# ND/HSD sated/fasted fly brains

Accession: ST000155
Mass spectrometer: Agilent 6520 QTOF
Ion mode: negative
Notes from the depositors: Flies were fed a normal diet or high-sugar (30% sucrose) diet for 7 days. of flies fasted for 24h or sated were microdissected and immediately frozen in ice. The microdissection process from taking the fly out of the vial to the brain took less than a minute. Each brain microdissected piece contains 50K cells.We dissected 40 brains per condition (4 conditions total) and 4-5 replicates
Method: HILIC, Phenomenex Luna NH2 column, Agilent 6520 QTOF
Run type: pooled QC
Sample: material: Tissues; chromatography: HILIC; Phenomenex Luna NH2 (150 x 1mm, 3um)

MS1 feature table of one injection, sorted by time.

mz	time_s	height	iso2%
214.914	2073	7.6e2	-
253.020	2074	8.7e2	-
318.884	2075	6.8e2	-
199.170	2076	9.8e2	-
176.929	2077	7.5e2	-
177.040	2078	1.1e3	-
455.831	2079	7.0e2	-
235.183	2080	7.1e2	-
283.264	2081	1.5e3	-
233.043	2081	1.2e3	-
412.825	2081	9.7e2	-
358.879	2081	8.1e2	-
234.920	2082	9.7e2	-
212.912	2082	6.8e2	-
233.046	2083	1.1e3	-
958.969	2083	9.7e2	-
370.870	2084	9.1e2	-
287.910	2085	8.0e2	-
249.025	2087	1.0e3	-
247.052	2088	9.4e2	-
518.847	2088	9.2e2	-
212.073	2088	7.0e2	-
186.973	2091	8.5e2	-
121.032	2091	7.9e2	-
134.972	2091	7.7e2	-
370.865	2091	7.2e2	-
997.014	2092	1.5e3	-
691.974	2092	1.5e3	-
958.975	2092	1.1e3	-
794.012	2092	8.5e2	-
807.991	2092	7.7e2	-
457.829	2093	8.3e2	-
235.180	2096	7.1e2	-
249.024	2097	9.8e2	-
274.884	2097	9.5e2	-
259.921	2098	7.4e2	-
177.040	2101	7.6e2	-
356.995	2101	7.2e2	-
435.085	2102	8.5e2	-
274.877	2102	7.7e2	-
414.871	2103	1.1e3	-
257.924	2103	7.8e2	-
257.926	2104	8.2e2	-
214.912	2105	7.7e2	-
256.237	2105	7.1e2	-
294.887	2105	6.8e2	-
210.923	2106	1.8e3	-
352.857	2106	1.1e3	-
253.020	2106	7.9e2	-
358.881	2106	7.1e2	-
209.067	2108	7.2e2	-
212.913	2111	7.2e2	-
177.043	2112	8.1e2	-
157.125	2113	2.2e3	-
186.974	2114	7.3e2	-
274.880	2115	8.1e2	-
285.046	2116	1.0e3	-
370.867	2116	9.0e2	-
254.906	2116	7.3e2	-
235.182	2120	9.1e2	-
958.972	2120	7.7e2	-
318.887	2121	7.6e2	-
234.923	2122	1.3e3	-
352.854	2123	8.8e2	-
177.042	2124	7.0e2	-
134.974	2125	7.4e2	-
253.021	2126	7.5e2	-
257.925	2126	6.8e2	-
414.874	2127	1.1e3	-
209.066	2128	7.9e2	-
186.972	2129	6.9e2	-
176.929	2131	7.2e2	-
398.862	2134	9.8e2	-
691.973	2137	1.5e3	-
414.869	2137	1.1e3	-
1031.980	2137	7.5e2	-
807.989	2137	7.3e2	-
235.179	2140	7.7e2	-
234.921	2141	1.1e3	-
247.049	2142	1.2e3	-
293.890	2142	7.2e2	-
257.926	2146	7.2e2	-
358.877	2147	7.6e2	-
177.040	2148	9.2e2	-
141.016	2150	8.9e2	-
233.046	2152	1.3e3	-
114.926	2152	8.5e2	-
395.869	2153	1.2e3	-
285.046	2153	1.0e3	-
414.868	2153	8.4e2	-
253.020	2153	7.6e2	-
412.823	2155	9.7e2	-
176.929	2157	8.8e2	-
476.840	2157	8.0e2	-
138.939	2157	7.7e2	-
247.055	2158	1.0e3	-
121.031	2161	7.7e2	-
285.048	2162	1.0e3	-
227.197	2166	8.6e2	-
312.902	2166	7.8e2	-
352.857	2167	9.9e2	-
209.937	2168	8.0e2	-
177.041	2168	7.0e2	-
338.896	2169	1.2e3	-
233.046	2169	1.2e3	-
249.021	2169	9.8e2	-
395.865	2170	7.9e2	-
177.044	2171	1.0e3	-
270.883	2175	1.1e3	-
186.974	2175	7.6e2	-
214.915	2176	7.9e2	-
253.017	2177	6.8e2	-
370.868	2179	8.3e2	-
192.906	2179	7.8e2	-
194.939	2180	1.7e3	-
210.926	2181	2.3e3	-
150.938	2181	8.0e2	-
249.024	2185	9.0e2	-
274.883	2195	6.8e2	-
312.910	2196	9.3e2	-
414.872	2196	8.5e2	-
94.980	2196	7.2e2	-
209.070	2199	7.3e2	-
285.046	2202	9.8e2	-
247.051	2203	1.1e3	-
194.939	2204	1.7e3	-
475.840	2208	8.8e2	-
352.858	2209	9.2e2	-
